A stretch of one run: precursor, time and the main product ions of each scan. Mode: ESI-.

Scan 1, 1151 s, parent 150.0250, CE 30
ion at 72.933, 6 | ion at 79.999, 5 | ion at 81.022, 4 | ion at 99.992, 5 | ion at 104.020, 57 | ion at 105.016, 100 | ion at 116.151, 5 | ion at 130.015, 25 | ion at 131.012, 29

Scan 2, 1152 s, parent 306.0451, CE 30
ion at 129.020, 3 | ion at 130.017, 17 | ion at 131.012, 25 | ion at 173.027, 15 | ion at 174.024, 99 | ion at 175.019, 100 | ion at 218.031, 5 | ion at 219.027, 4 | ion at 243.031, 6 | ion at 244.030, 13 | ion at 245.023, 6 | ion at 261.040, 9 | ion at 262.038, 17 | ion at 263.035, 12 | ion at 287.039, 26 | ion at 288.033, 73 | ion at 289.032, 23 | ion at 306.043, 3

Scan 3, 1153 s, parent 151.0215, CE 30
ion at 65.882, 4 | ion at 104.020, 17 | ion at 105.016, 100 | ion at 106.989, 4 | ion at 131.013, 23

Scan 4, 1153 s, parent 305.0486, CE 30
ion at 72.934, 4 | ion at 129.020, 4 | ion at 130.017, 16 | ion at 131.012, 11 | ion at 173.027, 35 | ion at 174.024, 100 | ion at 175.019, 55 | ion at 218.031, 6 | ion at 243.031, 6 | ion at 244.029, 9 | ion at 261.044, 13 | ion at 262.038, 16 | ion at 286.041, 10 | ion at 287.039, 49 | ion at 288.034, 42

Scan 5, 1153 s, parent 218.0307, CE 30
ion at 71.096, 1 | ion at 86.008, 3 | ion at 87.005, 7 | ion at 112.984, 1 | ion at 130.017, 1 | ion at 131.012, 1 | ion at 144.031, 1 | ion at 145.029, 1 | ion at 172.027, 3 | ion at 173.025, 4 | ion at 200.020, 2 | ion at 201.016, 1 | ion at 218.031, 100

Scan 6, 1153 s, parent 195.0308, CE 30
ion at 61.009, 14 | ion at 64.944, 10 | ion at 89.003, 28 | ion at 92.928, 51 | ion at 116.998, 18 | ion at 130.017, 15 | ion at 130.991, 100 | ion at 133.008, 15 | ion at 148.982, 37 | ion at 160.840, 39 | ion at 175.019, 16 | ion at 177.015, 24 | ion at 192.141, 11

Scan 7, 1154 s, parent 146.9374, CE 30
ion at 55.520, 33 | ion at 56.718, 34 | ion at 57.172, 37 | ion at 66.550, 34 | ion at 68.638, 32 | ion at 71.221, 92 | ion at 80.021, 40 | ion at 91.319, 38 | ion at 97.721, 53 | ion at 101.432, 37 | ion at 102.947, 100 | ion at 113.890, 39 | ion at 124.826, 39

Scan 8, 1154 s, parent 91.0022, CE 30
ion at 57.166, 60 | ion at 57.558, 57 | ion at 57.687, 64 | ion at 69.343, 61 | ion at 71.662, 100

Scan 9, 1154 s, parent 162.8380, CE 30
ion at 84.051, 2 | ion at 87.942, 2 | ion at 103.019, 2 | ion at 118.991, 22 | ion at 130.017, 2 | ion at 142.993, 4 | ion at 155.968, 3 | ion at 162.838, 100

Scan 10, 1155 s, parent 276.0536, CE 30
ion at 119.978, 3 | ion at 129.020, 6 | ion at 130.015, 68 | ion at 131.012, 100 | ion at 139.128, 2 | ion at 144.031, 34 | ion at 145.029, 41 | ion at 146.011, 3 | ion at 163.864, 3 | ion at 199.172, 3 | ion at 226.041, 3 | ion at 231.052, 4 | ion at 232.048, 24 | ion at 233.044, 14 | ion at 243.031, 5 | ion at 244.029, 6 | ion at 258.042, 7 | ion at 259.039, 4 | ion at 276.055, 9

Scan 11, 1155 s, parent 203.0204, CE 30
ion at 75.004, 2 | ion at 95.010, 1 | ion at 98.928, 1 | ion at 116.927, 1 | ion at 129.020, 6 | ion at 130.015, 17 | ion at 131.012, 3 | ion at 138.999, 2 | ion at 157.015, 34 | ion at 158.011, 100 | ion at 160.027, 2 | ion at 173.027, 2 | ion at 174.022, 5

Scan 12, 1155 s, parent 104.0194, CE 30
ion at 57.033, 41 | ion at 58.129, 33 | ion at 67.611, 33 | ion at 70.725, 100 | ion at 73.486, 34 | ion at 93.058, 34 | ion at 97.723, 56

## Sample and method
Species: Homo sapiens
Instrument: Agilent 6545 QTOF
Study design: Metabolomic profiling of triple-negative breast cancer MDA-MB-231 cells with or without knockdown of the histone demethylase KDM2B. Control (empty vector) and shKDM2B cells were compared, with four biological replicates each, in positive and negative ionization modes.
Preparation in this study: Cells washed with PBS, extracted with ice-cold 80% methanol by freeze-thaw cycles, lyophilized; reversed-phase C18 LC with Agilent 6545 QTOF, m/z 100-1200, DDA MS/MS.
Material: breast cancer cells
Extract: 80% methanol
Genotype: control (empty vector)
Strain: MDA-MB-231
Project: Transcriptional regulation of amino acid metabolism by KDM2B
